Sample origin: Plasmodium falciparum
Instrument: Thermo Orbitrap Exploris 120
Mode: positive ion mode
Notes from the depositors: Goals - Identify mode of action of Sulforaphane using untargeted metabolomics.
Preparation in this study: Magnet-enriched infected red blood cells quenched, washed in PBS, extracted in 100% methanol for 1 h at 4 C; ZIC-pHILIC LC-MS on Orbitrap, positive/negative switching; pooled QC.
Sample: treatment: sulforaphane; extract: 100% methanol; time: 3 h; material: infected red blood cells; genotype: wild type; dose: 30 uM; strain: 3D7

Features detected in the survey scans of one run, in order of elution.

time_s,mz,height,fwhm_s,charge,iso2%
108,104.071,6.8e5,29,-,-
109,75.502,2.4e6,18,-,-
109,112.087,5.3e5,93,-,-
109,349.265,2.7e5,55,-,-
110,227.168,3.1e5,10,-,-
111,75.613,9.1e5,20,-,-
111,462.349,2.9e5,74,-,-
114,81.045,2.2e6,16,-,-
114,74.096,6.2e5,25,-,-
114,100.112,5.4e5,26,-,-
118,90.091,1.5e6,30,1,-
118,227.169,3.1e5,11,-,-
118,186.124,3.1e5,106,-,-
120,453.317,2.6e5,27,-,-
122,389.812,3.2e5,41,-,-
123,74.096,6.0e5,6,-,-
126,74.096,5.5e5,19,-,-
129,348.773,3.5e5,41,2,-
129,227.168,3.2e5,18,-,-
129,171.113,1.7e6,16,-,-
129,88.076,9.3e5,39,-,-
129,340.246,4.2e5,22,-,-
130,227.168,3.4e5,11,-,-
130,166.089,2.9e5,15,-,-
132,679.473,3.6e5,28,-,-
132,679.481,3.3e5,23,-,-
133,117.139,1.1e6,89,1,-
134,75.502,2.6e6,25,-,-
134,902.817,5.9e5,14,-,-
134,850.786,4.1e5,15,1,35
134,873.774,2.5e5,8,-,-
134,904.830,2.5e5,10,1,-
135,81.045,2.1e6,16,-,-
135,85.174,1.3e6,4,-,-
135,87.841,9.4e5,4,-,-
135,877.805,6.3e5,15,1,-
135,848.770,4.2e5,13,1,-
136,75.613,9.9e5,19,-,-
136,87.617,6.5e5,4,-,-
136,85.285,5.8e5,4,-,-
136,87.952,4.7e5,4,-,-
136,90.507,4.7e5,5,-,-
136,899.789,4.0e5,11,-,-
137,88.065,1.9e6,5,-,-
137,828.575,4.1e5,8,-,-
138,804.575,4.2e5,8,-,-
138,806.591,3.5e5,5,-,-
139,597.488,1.4e6,8,1,-
139,797.533,1.3e6,10,1,-
139,87.617,1.2e6,4,-,-
139,795.517,3.9e5,9,-,-
140,842.591,2.8e6,10,1,19
140,773.534,2.7e6,9,1,-
140,778.559,2.4e6,9,1,-
140,85.174,2.3e6,8,-,-
140,88.065,2.3e6,6,-,-
140,573.488,2.0e6,9,1,-
140,738.529,1.8e6,9,1,-
140,87.841,1.6e6,7,-,-
140,780.575,1.6e6,9,1,-
140,627.536,1.5e6,10,1,-
140,84.950,1.3e6,9,-,-
140,88.176,1.1e6,9,-,-
140,85.285,1.1e6,7,-,-
140,745.502,9.2e5,9,1,-
140,769.502,8.1e5,8,1,-
140,623.504,8.0e5,9,-,-
140,549.488,8.0e5,9,1,-
140,589.519,7.9e5,8,1,-
140,90.507,7.6e5,6,-,-
140,87.952,7.2e5,6,-,-
140,800.545,6.9e5,11,1,-
140,653.552,5.6e5,11,1,-
140,87.728,5.5e5,8,-,-
140,591.535,5.3e5,9,-,-
140,85.061,5.1e5,7,-,-
140,84.726,4.1e5,8,-,-
140,796.516,3.5e5,6,-,-
140,90.731,3.4e5,5,-,-
140,90.619,3.4e5,7,-,-
140,721.502,3.1e5,5,-,-
140,736.513,2.8e5,5,-,-
140,928.591,2.5e5,6,-,-
140,83.282,2.5e5,6,-,-
140,735.517,2.4e5,6,-,-
140,771.518,1.9e6,8,1,-
140,752.544,1.8e6,8,1,-
140,878.576,7.6e5,10,-,-
140,87.393,4.9e5,8,-,-
140,799.550,4.8e5,8,-,-
141,605.552,2.2e6,11,1,-
141,369.352,8.8e5,9,-,-
141,90.283,7.3e5,9,-,-
141,563.504,6.1e5,8,1,-
141,90.059,2.6e5,6,-,-
142,808.513,1.8e6,10,1,-
142,637.306,1.7e6,9,-,-
142,802.560,8.8e5,11,1,-
142,782.497,8.7e5,12,-,-
142,87.177,8.4e5,4,-,-
